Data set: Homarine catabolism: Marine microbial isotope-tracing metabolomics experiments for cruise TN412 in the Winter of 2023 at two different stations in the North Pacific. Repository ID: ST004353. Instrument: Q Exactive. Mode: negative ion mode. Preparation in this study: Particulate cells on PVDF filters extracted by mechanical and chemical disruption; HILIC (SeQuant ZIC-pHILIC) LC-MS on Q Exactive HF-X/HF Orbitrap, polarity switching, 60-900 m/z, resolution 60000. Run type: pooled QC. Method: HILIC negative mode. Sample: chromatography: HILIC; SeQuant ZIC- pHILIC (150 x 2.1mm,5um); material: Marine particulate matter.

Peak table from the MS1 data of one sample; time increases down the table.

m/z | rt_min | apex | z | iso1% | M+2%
346.888 | 23.69 | 7.1e4 | - | - | -
157.011 | 23.69 | 5.7e4 | - | - | -
408.855 | 23.69 | 5.4e4 | - | - | -
355.873 | 23.69 | 5.1e4 | - | - | -
416.842 | 23.69 | 4.8e4 | - | - | -
172.051 | 23.69 | 4.8e4 | - | - | -
356.884 | 23.69 | 4.4e4 | - | - | -
375.869 | 23.69 | 4.1e4 | - | - | -
364.874 | 23.71 | 1.3e5 | - | - | -
452.853 | 23.71 | 1.1e5 | - | - | -
311.892 | 23.71 | 1.1e5 | - | - | -
386.881 | 23.71 | 7.4e4 | - | - | -
141.066 | 23.71 | 4.4e4 | - | - | -
125.071 | 23.71 | 3.7e4 | - | - | -
283.630 | 23.71 | 2.8e4 | - | - | -
124.039 | 23.72 | 6.7e4 | - | - | -
112.985 | 23.72 | 6.6e4 | - | - | -
576.801 | 23.72 | 3.6e4 | - | - | -
100.003 | 23.74 | 1.4e5 | - | - | -
505.835 | 23.74 | 9.9e4 | - | - | -
101.034 | 23.74 | 8.8e4 | - | - | -
117.928 | 23.74 | 8.5e4 | - | - | -
61.004 | 23.74 | 7.1e4 | - | - | -
538.821 | 23.74 | 5.4e4 | - | - | -
485.839 | 23.74 | 5.4e4 | - | - | -
556.806 | 23.74 | 4.9e4 | - | - | -
232.084 | 23.75 | 6.2e4 | - | - | -
523.821 | 23.75 | 5.1e4 | - | - | -
244.084 | 23.75 | 3.3e4 | - | - | -
89.023 | 23.77 | 7.0e4 | - | - | -
199.062 | 23.77 | 4.8e4 | - | - | -
154.025 | 23.77 | 4.7e4 | - | - | -
84.019 | 23.79 | 2.3e5 | - | - | -
151.050 | 23.79 | 2.0e5 | - | - | -
100.039 | 23.79 | 1.3e5 | - | - | -
210.059 | 23.79 | 8.1e4 | - | - | -
115.029 | 23.79 | 6.6e4 | - | - | -
108.045 | 23.79 | 6.3e4 | - | - | -
147.056 | 23.79 | 6.3e4 | - | - | -
92.013 | 23.79 | 5.7e4 | - | - | -
83.032 | 23.79 | 5.7e4 | - | - | -
432.857 | 23.79 | 5.6e4 | - | - | -
204.089 | 23.79 | 5.1e4 | - | - | -
96.044 | 23.79 | 5.0e4 | - | - | -
93.019 | 23.79 | 3.2e4 | - | - | -
153.030 | 23.80 | 1.0e5 | - | - | -
558.816 | 23.80 | 6.4e4 | - | - | -
122.043 | 23.80 | 5.1e4 | - | - | -
108.039 | 23.80 | 5.0e4 | - | - | -
219.089 | 23.82 | 6.5e4 | - | - | -
182.056 | 23.83 | 1.2e5 | - | - | -
92.032 | 23.83 | 9.0e4 | - | - | -
144.056 | 23.83 | 8.4e4 | - | - | -
218.068 | 23.83 | 6.0e4 | - | - | -
143.070 | 23.83 | 5.2e4 | - | - | -
146.035 | 23.85 | 2.4e5 | - | - | -
116.024 | 23.85 | 1.8e5 | - | - | -
149.035 | 23.85 | 1.3e5 | - | - | -
134.985 | 23.85 | 1.2e5 | - | - | -
151.062 | 23.85 | 1.0e5 | - | - | -
180.041 | 23.85 | 8.9e4 | - | - | -
172.062 | 23.85 | 8.6e4 | - | - | -
186.078 | 23.85 | 8.0e4 | - | - | -
134.071 | 23.85 | 7.9e4 | - | - | -
173.083 | 23.85 | 7.9e4 | - | - | -
159.030 | 23.85 | 7.0e4 | - | - | -
156.041 | 23.85 | 6.2e4 | - | - | -
93.028 | 23.85 | 6.1e4 | - | - | -
200.957 | 23.86 | 1.8e5 | - | - | -
92.049 | 23.86 | 1.2e5 | - | - | -
128.034 | 23.86 | 1.1e5 | - | - | -
61.005 | 23.86 | 7.6e4 | - | - | -
141.030 | 23.88 | 2.0e5 | - | - | -
189.078 | 23.88 | 1.9e5 | - | - | -
178.062 | 23.88 | 1.8e5 | - | - | -
177.078 | 23.88 | 1.5e5 | - | - | -
137.046 | 23.88 | 1.5e5 | - | - | -
262.907 | 23.88 | 1.1e5 | - | - | -
124.014 | 23.88 | 9.3e4 | - | - | -
179.057 | 23.89 | 2.4e5 | - | - | -
173.046 | 23.89 | 2.2e5 | - | - | -
159.067 | 23.89 | 2.0e5 | - | - | -
147.067 | 23.89 | 1.8e5 | - | - | -
101.035 | 23.89 | 1.7e5 | - | - | -
154.061 | 23.89 | 1.6e5 | - | - | -
87.008 | 23.89 | 1.6e5 | - | - | -
85.040 | 23.89 | 1.6e5 | - | - | -
126.030 | 23.89 | 1.6e5 | - | - | -
108.056 | 23.89 | 1.5e5 | - | - | -
112.003 | 23.89 | 1.4e5 | - | - | -
202.073 | 23.89 | 1.3e5 | - | - | -
79.029 | 23.89 | 1.3e5 | - | - | -
97.003 | 23.89 | 1.3e5 | - | - | -
87.019 | 23.89 | 1.3e5 | - | - | -
122.024 | 23.89 | 1.1e5 | - | - | -
184.007 | 23.89 | 9.9e4 | - | - | -
214.080 | 23.91 | 1.6e5 | - | - | -
94.004 | 23.91 | 1.5e5 | - | - | -
328.880 | 23.92 | 2.1e5 | - | - | -
372.894 | 23.92 | 2.0e5 | - | - | -
